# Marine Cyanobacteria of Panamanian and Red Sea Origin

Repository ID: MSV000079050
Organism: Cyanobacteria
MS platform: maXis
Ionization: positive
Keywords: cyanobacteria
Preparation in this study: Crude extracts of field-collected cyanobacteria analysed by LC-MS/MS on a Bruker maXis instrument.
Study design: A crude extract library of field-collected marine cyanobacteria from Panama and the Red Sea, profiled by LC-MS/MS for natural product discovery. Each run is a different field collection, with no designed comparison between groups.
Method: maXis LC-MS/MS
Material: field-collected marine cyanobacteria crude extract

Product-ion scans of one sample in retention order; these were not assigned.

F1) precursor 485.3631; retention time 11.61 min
383.3340	9
384.3376	9
441.3034	15
442.3173	17
443.3275	13
444.3382	8
482.3642	8
483.3646	13
483.4570	17
485.3598	100

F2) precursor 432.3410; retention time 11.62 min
109.0996	14
159.1194	16
163.1457	17
391.3025	26
393.3166	44
415.3988	15
429.3163	100
430.3193	41
430.3775	14
432.3373	45

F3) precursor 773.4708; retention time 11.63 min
381.3177	14
393.3177	28
395.3334	18
403.3010	17
405.3193	22
417.3185	15
594.3228	15
595.3270	34
596.3291	21
773.4608	100

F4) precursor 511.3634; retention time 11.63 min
208.2516	12
410.3403	18
415.2964	22
417.3163	13
464.3766	11
508.4588	16
509.3390	31
509.3871	15
509.4747	32
511.3635	100

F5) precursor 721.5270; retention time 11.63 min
137.1267	6
311.2585	10
313.2794	7
347.2382	9
369.3060	9
542.5064	9
717.5193	7
719.4142	6
719.4889	14
721.5192	100

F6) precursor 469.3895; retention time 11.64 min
369.3202	14
371.3355	21
427.3013	100
429.3144	79
430.3203	29
432.4132	15
467.3403	25
467.3882	19
467.4342	22
469.3872	90

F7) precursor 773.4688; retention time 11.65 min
381.3211	25
393.3183	27
405.3188	20
406.3246	18
417.3188	20
577.3168	24
594.3243	27
595.3284	45
596.3339	29
773.4635	100

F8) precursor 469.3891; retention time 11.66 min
369.3177	13
371.3323	14
427.3023	60
428.3050	14
429.3159	35
430.3192	12
431.3267	18
467.3346	21
467.3893	17
469.3867	100

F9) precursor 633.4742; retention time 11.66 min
109.1019	10
146.1278	9
186.1579	8
269.1406	10
271.1967	8
279.1472	8
591.4526	9
624.7989	9
631.4456	15
633.4718	100

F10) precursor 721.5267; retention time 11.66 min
257.8422	5
259.2429	5
383.3339	12
485.2988	5
498.8956	6
542.5204	7
645.3924	5
719.4626	12
719.5617	7
721.5227	100

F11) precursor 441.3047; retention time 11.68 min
145.1017	3
393.3114	4
396.3305	4
403.2997	9
404.3058	4
423.3303	4
438.2901	3
439.3004	22
439.3965	4
441.3003	100

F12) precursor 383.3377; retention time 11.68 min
109.1006	9
121.1003	4
135.1135	3
149.1327	3
151.1518	5
331.3295	5
333.3545	3
367.3450	3
381.3187	57
383.3351	100

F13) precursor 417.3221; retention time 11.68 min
109.1008	6
127.1479	5
149.0232	42
163.0572	7
177.0709	6
275.1644	7
371.3356	5
379.3023	5
415.3036	27
417.3190	100

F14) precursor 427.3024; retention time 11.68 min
109.1017	9
123.1180	7
134.0709	7
185.1323	8
229.1975	8
354.2405	8
412.3218	9
425.2857	27
425.3609	42
427.3016	100

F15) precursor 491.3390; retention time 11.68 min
122.0944	9
195.1162	9
391.2969	10
393.3174	27
395.3345	27
451.2997	33
453.3138	14
489.3323	12
489.3741	19
491.3362	100

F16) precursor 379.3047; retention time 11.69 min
109.1012	17
122.1086	17
135.1163	23
137.1362	21
191.1772	21
331.3371	16
362.3454	18
376.3582	20
377.3677	22
379.3031	100

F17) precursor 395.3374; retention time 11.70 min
95.0842	3
109.1004	4
123.1157	3
149.1342	4
177.1660	3
345.3523	3
392.3075	3
393.2123	4
393.3170	58
395.3341	100

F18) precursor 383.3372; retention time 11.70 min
95.0854	4
109.1018	5
123.1141	7
135.1216	5
151.1477	4
177.1704	5
213.1589	4
367.3374	4
381.3197	55
383.3335	100

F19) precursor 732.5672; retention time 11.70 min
238.2543	32
256.2629	35
300.2906	19
538.5173	65
539.5211	36
540.5288	15
556.5283	100
557.5327	47
558.5410	9
732.5593	56

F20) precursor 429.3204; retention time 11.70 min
163.0595	19
171.1171	11
187.1410	10
190.0814	12
351.3001	10
426.2820	10
426.3633	25
427.2981	82
427.3593	10
429.3185	100

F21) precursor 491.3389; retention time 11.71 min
391.3044	12
393.3195	20
395.3357	23
451.3025	23
453.3112	15
454.3175	14
489.3090	26
489.3579	24
489.3718	13
491.3319	100

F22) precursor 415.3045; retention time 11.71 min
127.1464	17
149.0229	52
153.0324	12
175.0587	11
177.0784	11
191.0870	16
285.2522	12
412.3613	12
413.2805	82
415.3034	100

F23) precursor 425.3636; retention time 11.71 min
109.0996	8
163.1409	5
201.1589	5
249.2598	5
368.2439	7
408.3349	6
422.3521	9
423.2165	7
423.2831	5
425.3590	100

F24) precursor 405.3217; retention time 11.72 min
107.0849	7
109.1007	9
123.1176	8
135.1155	10
149.0247	12
149.0411	7
163.0571	12
177.0723	11
403.3012	32
405.3179	100

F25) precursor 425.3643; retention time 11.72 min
74.9063	5
90.1213	6
171.1146	7
175.1465	7
202.9980	5
205.1003	10
381.3258	6
422.3489	9
423.3507	10
425.3588	100

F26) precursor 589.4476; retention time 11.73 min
146.1154	8
173.0769	12
186.0839	6
235.0679	6
463.2976	8
503.2358	9
587.3011	5
587.4045	9
587.5220	9
589.4417	100

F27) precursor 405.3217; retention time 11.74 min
121.1024	6
123.1180	6
147.1169	9
149.0394	10
149.1330	14
151.1466	7
175.1488	7
177.0718	7
403.3013	21
405.3188	100

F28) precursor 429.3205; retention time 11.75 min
161.1293	7
189.0735	7
190.0707	5
203.0832	7
225.1612	5
381.3204	5
409.2342	6
411.3654	6
427.3002	46
429.3171	100

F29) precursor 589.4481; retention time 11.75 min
156.0773	7
186.0883	6
399.2848	9
420.2397	6
503.2397	11
551.4233	6
586.4993	7
587.4095	9
587.5722	10
589.4423	100

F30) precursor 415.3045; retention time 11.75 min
143.0847	11
149.0229	100
151.0575	13
163.0554	14
173.1296	12
175.0578	15
293.1754	24
412.3553	14
413.2807	36
415.3022	85

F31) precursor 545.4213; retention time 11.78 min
122.0937	11
146.1193	13
159.1156	8
219.1205	9
461.4318	8
542.4388	12
543.3492	9
543.3903	11
543.4566	29
545.4196	100

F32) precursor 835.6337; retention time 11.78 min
415.3014	17
417.3158	39
418.3228	10
419.3290	18
420.3413	12
421.3524	9
431.3323	20
441.2969	100
442.3029	31
443.3091	13

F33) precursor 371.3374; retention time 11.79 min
95.0876	4
97.0995	4
109.1018	7
111.1171	5
123.1163	4
125.1327	6
195.2113	4
273.2239	5
369.3192	44
371.3347	100

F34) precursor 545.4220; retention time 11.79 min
124.0869	8
128.1041	10
135.1162	8
142.0572	11
163.1477	9
389.2235	7
527.3806	7
543.3784	9
543.4514	19
545.4186	100

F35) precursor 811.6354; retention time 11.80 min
393.3176	41
395.3334	39
396.3375	16
403.3025	16
405.3148	24
407.3358	17
419.3294	20
431.3316	35
441.2990	100
442.3006	46

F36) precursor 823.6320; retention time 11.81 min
403.3049	12
405.3174	36
406.3221	11
407.3325	29
409.3478	14
417.3170	10
429.3144	17
431.3335	15
441.2987	100
442.3001	35

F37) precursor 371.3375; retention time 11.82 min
111.1206	2
121.1057	2
149.1326	2
152.0548	2
152.9660	2
203.1498	2
217.1643	2
368.4025	2
369.3187	17
371.3347	100

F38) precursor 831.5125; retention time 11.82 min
417.3176	10
441.2983	49
442.2993	15
507.2722	16
594.3190	18
595.3267	28
596.3359	10
799.4771	36
800.4838	20
831.5035	100

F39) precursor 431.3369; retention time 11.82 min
105.0687	5
149.0242	5
163.0597	11
173.1287	6
189.0775	5
203.0891	5
215.1847	6
393.3195	7
429.3178	60
431.3326	100

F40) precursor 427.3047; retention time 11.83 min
137.0391	7
180.1769	6
223.1515	6
259.1494	6
271.2501	7
410.3479	13
411.3193	7
425.2876	9
425.3611	17
427.3001	100

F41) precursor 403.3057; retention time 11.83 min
147.0304	23
149.0423	34
163.0574	24
175.0591	21
177.1611	25
247.2465	18
355.3398	18
400.3570	32
401.3568	18
403.3030	100

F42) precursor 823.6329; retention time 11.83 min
405.3176	44
406.3185	14
407.3353	55
408.3378	10
417.3204	16
421.3558	15
431.3291	10
441.2975	100
442.3025	31
443.3285	10

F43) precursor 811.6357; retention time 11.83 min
393.3177	35
394.3205	21
395.3356	36
407.3274	17
417.3156	15
419.3337	20
441.2972	100
442.3036	19
595.3276	17
797.4908	16

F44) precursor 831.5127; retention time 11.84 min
417.3175	14
441.2971	48
507.2749	33
508.2767	11
594.3221	33
595.3270	51
596.3303	20
799.4774	60
800.4814	31
831.5064	100

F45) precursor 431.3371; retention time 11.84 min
149.0384	10
149.1306	11
159.1204	8
189.1609	8
203.0894	8
383.3393	7
385.3456	8
428.4225	14
429.3163	68
431.3321	100

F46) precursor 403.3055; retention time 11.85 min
131.0891	17
148.0376	14
163.0594	23
177.0758	24
189.0750	14
191.0870	34
355.3347	28
388.3069	16
400.3724	20
403.3001	100

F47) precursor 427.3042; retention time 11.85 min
133.0991	9
175.0613	12
189.0733	19
203.0937	11
380.3481	12
381.3106	12
383.3301	15
413.3176	12
425.3632	20
427.3023	100

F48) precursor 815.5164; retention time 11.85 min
393.3150	23
395.3334	40
409.3448	21
419.3282	21
441.2953	54
442.3066	29
595.3268	46
797.4974	25
798.5060	22
815.5117	100

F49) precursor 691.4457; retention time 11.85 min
146.1188	7
205.0844	16
233.0847	7
251.0926	26
252.0960	9
519.2880	10
631.4225	16
688.4764	11
689.5101	13
691.4398	100

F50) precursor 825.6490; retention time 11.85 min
405.3168	19
407.3332	40
409.3459	20
419.3349	21
429.3152	17
441.2969	100
442.3015	25
594.3229	16
595.3285	25
799.4762	30

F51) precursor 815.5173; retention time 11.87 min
393.3206	31
395.3339	46
397.3430	39
417.3134	24
419.3306	29
431.3310	29
441.2949	100
594.3171	31
595.3278	69
815.5086	91

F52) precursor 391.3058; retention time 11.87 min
109.1035	10
121.1005	9
149.0251	17
149.1308	10
203.1824	12
231.2023	8
388.3580	9
389.2003	14
389.3591	14
391.3018	100

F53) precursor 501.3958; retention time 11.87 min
108.0812	13
171.1156	10
205.1972	12
375.2433	10
403.2969	11
405.3162	18
441.3029	10
499.3598	21
499.4702	10
501.3896	100

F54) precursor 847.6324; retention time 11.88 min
427.2992	13
428.3016	9
429.3168	25
430.3205	7
431.3287	28
433.3472	9
441.2963	100
442.3028	20
443.3252	9
847.6291	10

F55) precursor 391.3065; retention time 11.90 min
95.0835	16
135.1139	15
149.0228	53
149.1320	23
164.0642	15
167.0358	16
189.1657	15
191.1772	15
247.2366	15
391.3047	100

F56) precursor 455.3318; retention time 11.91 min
283.2386	11
405.3463	8
415.2996	9
416.2984	11
417.3165	47
418.3284	10
435.4164	9
452.3070	12
453.3173	40
455.3301	100

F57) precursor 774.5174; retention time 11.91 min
277.1067	19
383.3405	17
385.3470	13
393.3188	16
394.3106	16
395.3355	30
405.3163	23
407.3300	17
714.4893	25
774.5136	100

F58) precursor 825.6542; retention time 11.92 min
405.3153	50
407.3337	39
409.3489	24
419.3313	23
441.3000	100
442.3022	39
507.2729	50
595.3242	40
731.4167	50
825.6553	24

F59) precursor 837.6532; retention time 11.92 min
417.3184	47
419.3338	67
421.3406	23
431.3341	22
441.2972	100
442.3020	40
443.3282	26
453.3105	23
833.5249	22
834.5113	19

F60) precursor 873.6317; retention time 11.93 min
315.1548	23
407.3307	15
441.2990	100
442.3004	43
443.3049	15
453.3185	32
455.3181	55
456.3199	22
457.3252	16
873.6371	23

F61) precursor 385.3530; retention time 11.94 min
97.1131	3
110.1032	3
111.1173	4
134.0822	3
175.1182	3
333.3559	3
367.3283	5
382.3170	3
383.3344	84
385.3492	100

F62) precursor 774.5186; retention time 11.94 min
277.1113	20
295.1154	17
391.3052	17
393.3189	26
395.3323	33
405.3197	20
406.3250	17
407.3379	24
772.4993	27
774.5159	100

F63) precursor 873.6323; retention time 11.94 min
315.1580	14
441.3002	96
442.2994	30
443.3195	12
453.3135	27
454.3174	15
455.3156	100
456.3179	35
457.3270	14
871.6402	12

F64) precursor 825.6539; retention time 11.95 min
405.3171	30
407.3316	59
419.3316	22
429.3147	29
431.3300	30
441.2979	100
442.3013	49
507.2746	42
522.2971	23
823.6152	14

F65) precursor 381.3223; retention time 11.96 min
107.0857	17
109.1012	26
111.1186	15
126.0627	14
135.1158	19
137.1311	30
149.1356	19
151.1465	13
331.3360	15
381.3174	100

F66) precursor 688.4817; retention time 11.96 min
233.0811	29
251.0911	88
269.1042	46
308.1520	25
516.3327	22
571.3956	25
628.4498	30
631.4096	27
686.4622	35
688.4765	100

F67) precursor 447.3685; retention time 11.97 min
147.1210	9
283.2385	9
403.2974	9
404.3038	11
405.3165	33
406.3144	20
407.3325	42
444.3368	13
445.3484	100
447.3660	56

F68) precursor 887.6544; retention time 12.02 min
315.1573	7
377.1370	5
442.3036	5
453.3153	8
455.3139	100
456.3174	21
469.3446	5
479.3380	5
885.5615	5
887.6621	12

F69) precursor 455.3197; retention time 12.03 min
119.0841	7
161.1344	4
189.0753	5
407.3313	3
407.3686	4
417.3166	14
418.3213	5
453.3152	11
453.3760	5
455.3154	100

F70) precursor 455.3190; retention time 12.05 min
123.1206	2
159.1178	2
176.0653	2
258.2311	2
409.3408	2
415.3049	2
417.3140	8
452.4346	3
453.3172	10
455.3157	100

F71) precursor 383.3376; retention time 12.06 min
109.0992	8
111.1153	6
121.1016	5
125.1340	5
137.1286	4
167.1786	5
333.3459	6
367.3452	4
381.3198	24
383.3339	100

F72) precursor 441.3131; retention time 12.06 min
131.0881	7
133.1097	7
189.0748	5
395.3356	10
396.3448	5
397.2984	5
397.3510	7
439.2980	17
439.3700	6
441.3069	100

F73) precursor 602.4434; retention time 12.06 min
133.0647	14
179.0706	14
189.0530	16
207.0649	30
225.0756	100
433.2565	33
545.3838	25
600.4202	48
600.5259	14
602.4385	71

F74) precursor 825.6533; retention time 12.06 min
393.3147	35
395.3340	28
419.3339	53
421.3497	33
431.3335	35
433.3491	27
441.3056	40
443.3270	27
455.3136	100
825.6414	28

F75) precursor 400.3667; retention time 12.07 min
110.1063	10
123.1191	15
147.1160	7
175.0574	6
175.1123	6
380.3914	7
395.4340	6
397.3480	60
398.3505	100
400.3630	48

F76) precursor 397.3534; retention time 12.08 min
107.0867	3
109.1016	8
123.1159	3
135.1174	3
137.1318	6
345.3473	3
380.3333	3
394.3235	3
395.3336	65
397.3491	100

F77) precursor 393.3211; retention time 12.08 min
107.0852	5
109.0990	6
123.1192	6
139.1455	5
149.0242	11
149.1341	5
161.1328	6
345.3521	7
377.3250	6
393.3171	100

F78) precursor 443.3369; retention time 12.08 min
107.0836	8
147.1189	8
163.0564	9
175.0552	8
207.0877	8
217.1053	8
397.3487	11
405.3180	23
441.3107	70
443.3340	100

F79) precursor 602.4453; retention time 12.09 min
207.0634	28
225.0764	36
378.1929	13
433.2482	16
490.3209	15
493.2709	13
599.4063	18
599.4736	19
600.4258	41
602.4382	100

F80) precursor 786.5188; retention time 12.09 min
346.1640	15
371.3380	13
385.3477	13
395.3341	18
405.3143	14
417.3184	12
419.3349	24
666.4718	14
726.4918	15
786.5095	100

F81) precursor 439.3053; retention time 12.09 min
175.0559	18
189.0725	12
217.1039	17
229.1105	14
393.3597	15
397.3432	15
436.3630	16
437.2389	22
437.3803	29
439.3017	100

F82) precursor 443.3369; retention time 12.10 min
121.0985	9
135.1197	9
147.1287	9
189.0743	11
245.2265	11
321.2465	8
405.3185	20
425.3237	10
441.3148	73
443.3359	100

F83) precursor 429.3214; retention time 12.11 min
107.0839	6
149.0241	34
173.1299	6
175.0571	8
189.0753	6
275.1592	7
426.3741	7
427.3027	20
427.3753	7
429.3168	100

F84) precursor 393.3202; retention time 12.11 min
107.0868	8
109.1010	7
135.1171	12
149.0236	17
149.1354	7
163.1512	11
177.1634	7
346.3476	9
391.3020	9
393.3181	100

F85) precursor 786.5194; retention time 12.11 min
300.1598	26
328.1520	18
346.1686	30
397.3491	15
405.3253	14
407.3319	26
726.4884	27
727.4962	13
728.5143	13
786.5131	100

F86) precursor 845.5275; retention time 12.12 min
417.3190	28
419.3333	42
429.3203	22
441.3049	22
455.3164	73
536.3106	21
608.3325	22
609.3439	27
813.4926	57
845.5202	100

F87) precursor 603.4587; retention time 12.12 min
146.1179	19
207.0681	17
225.0758	17
329.2120	12
490.3125	24
491.3163	13
600.4185	23
600.5064	12
601.4402	33
603.4605	100

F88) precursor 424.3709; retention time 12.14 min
109.1206	8
121.0997	10
123.1181	8
150.1410	8
151.1491	11
176.1160	8
217.1955	10
421.3497	83
422.3517	100
424.3668	39

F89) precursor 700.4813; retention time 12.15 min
246.1495	11
256.1337	9
274.1469	9
302.1368	10
320.1486	12
528.3300	10
588.3483	9
640.4570	11
641.4531	6
700.4753	100

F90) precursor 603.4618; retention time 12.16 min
122.0952	8
146.1172	26
185.1046	7
225.0766	8
507.4649	7
530.4052	7
600.5338	8
601.4474	26
601.5380	8
603.4592	100

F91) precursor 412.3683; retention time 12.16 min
109.1011	10
123.1177	12
149.1335	16
247.2356	9
289.2783	9
368.4043	8
395.3326	10
409.3478	100
410.3514	97
412.3644	57

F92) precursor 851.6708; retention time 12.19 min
417.3156	30
419.3336	57
421.3494	32
431.3287	25
433.3511	25
443.3315	19
445.3497	26
455.3144	100
456.3163	41
457.3507	25

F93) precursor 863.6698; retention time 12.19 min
419.3347	15
431.3311	45
432.3418	19
433.3479	19
434.3462	15
443.3273	25
453.3170	14
455.3128	100
456.3182	33
861.5905	17

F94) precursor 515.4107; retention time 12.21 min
122.0963	58
181.0496	41
199.0593	64
291.1120	86
347.1771	54
403.2379	100
419.3332	65
459.2968	37
513.3772	32
515.4177	87

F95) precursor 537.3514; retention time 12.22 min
108.0809	17
118.1218	14
122.0927	18
146.1185	27
534.4193	15
534.4788	18
535.3697	23
535.4053	19
535.4927	25
537.3474	100

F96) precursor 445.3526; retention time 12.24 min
123.1183	10
145.0971	10
149.1334	9
161.1315	10
395.3670	11
405.3181	9
407.3290	15
442.3255	9
443.3337	78
445.3488	100

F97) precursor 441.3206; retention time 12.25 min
119.0837	7
121.1003	8
229.0999	7
395.3327	6
397.3550	8
424.3193	8
438.3828	10
439.2989	26
439.3723	12
441.3146	100

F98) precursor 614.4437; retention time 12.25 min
107.0837	6
209.1322	6
390.1905	13
391.1901	8
502.3174	25
503.3169	7
611.4946	7
612.4337	6
612.4732	5
614.4390	100

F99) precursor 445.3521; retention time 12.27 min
135.1180	6
149.0240	7
163.0568	6
177.0713	8
217.1011	8
285.2572	6
407.3314	12
442.3189	12
443.3338	69
445.3495	100

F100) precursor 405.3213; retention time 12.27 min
135.1148	6
151.1449	6
153.0367	8
163.0539	10
164.0593	6
171.1133	6
203.1855	7
221.2277	7
403.3779	9
405.3179	100

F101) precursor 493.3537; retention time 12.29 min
237.1125	17
395.3324	29
397.3488	20
451.3028	14
453.3180	31
455.3239	58
456.3362	12
491.3942	22
491.4276	17
493.3497	100

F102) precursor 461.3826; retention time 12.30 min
119.0865	13
175.1433	12
417.3103	17
418.3249	26
419.3329	89
421.3463	51
422.3458	15
437.3337	13
459.3639	100
461.3767	43

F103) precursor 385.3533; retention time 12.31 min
95.0859	2
109.1011	5
111.1195	3
123.1183	3
139.1540	3
273.2233	3
345.2133	3
368.3384	2
383.3336	20
385.3502	100

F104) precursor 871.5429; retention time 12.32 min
479.2431	7
494.2669	15
522.3011	8
566.2895	17
567.2966	39
568.2994	18
839.5085	23
840.5147	16
841.5276	8
871.5381	100

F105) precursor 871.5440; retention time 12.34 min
493.2593	10
494.2696	24
523.2998	9
566.2892	31
567.2974	100
568.3001	34
839.5104	48
840.5131	24
841.5185	11
871.5380	76

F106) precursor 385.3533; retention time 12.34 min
111.1225	1
133.0710	2
133.0894	2
138.1428	2
153.1631	2
380.8921	2
383.2710	2
383.3362	17
383.7179	1
385.3504	100

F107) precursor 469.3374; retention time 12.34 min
329.1662	9
423.3607	9
429.3154	22
430.3202	7
431.3321	37
432.3361	10
466.4351	9
467.3300	40
467.4370	8
469.3307	100

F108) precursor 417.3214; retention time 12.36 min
109.0999	15
135.0257	11
149.0412	13
149.1330	11
151.1441	13
163.0592	20
175.0613	19
177.0758	15
414.3860	24
417.3176	100

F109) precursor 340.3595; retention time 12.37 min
133.0978	8
205.1095	9
256.2573	13
321.3193	6
338.2199	6
340.3581	100

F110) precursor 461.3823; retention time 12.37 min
110.1075	11
165.0748	10
215.1791	13
418.3201	11
419.3348	40
420.3392	15
421.3477	46
458.3494	20
459.3677	100
461.3818	40

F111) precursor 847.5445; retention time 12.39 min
431.3330	13
433.3529	10
507.2760	21
678.4148	9
741.4304	10
759.4477	40
760.4482	30
829.5303	11
845.5795	10
847.5359	100

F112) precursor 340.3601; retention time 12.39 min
303.2951	5
320.1776	4
321.3329	6
338.2726	6
338.3404	14
340.3589	100

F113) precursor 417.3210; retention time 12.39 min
149.0421	10
153.0543	28
159.1151	18
161.0414	11
163.0575	13
167.0542	18
177.0742	10
369.3576	10
414.3742	15
417.3181	100

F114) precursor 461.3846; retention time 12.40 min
159.1195	11
418.3160	12
419.3325	55
420.3347	16
421.3475	28
422.3521	10
445.3635	10
458.3460	19
459.3661	100
461.3791	49

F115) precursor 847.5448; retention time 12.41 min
507.2755	33
508.2782	10
522.3010	8
678.4134	8
718.4459	15
759.4466	40
760.4498	17
761.4541	8
830.5275	10
847.5363	100

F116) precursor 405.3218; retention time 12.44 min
109.0998	62
135.1138	80
148.0340	54
191.1784	56
205.1948	100
220.2188	55
379.2440	82
402.3086	52
402.3729	95
403.3746	51

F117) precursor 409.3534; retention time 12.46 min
95.0860	12
109.1016	13
111.1178	6
121.1014	8
123.1173	10
137.1330	7
149.1338	5
163.1481	8
407.3344	43
409.3502	100

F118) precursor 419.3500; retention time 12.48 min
109.1007	4
125.0594	5
135.1172	4
137.1341	4
153.0550	100
154.0592	11
177.0737	4
371.3665	4
417.3156	6
419.3450	52
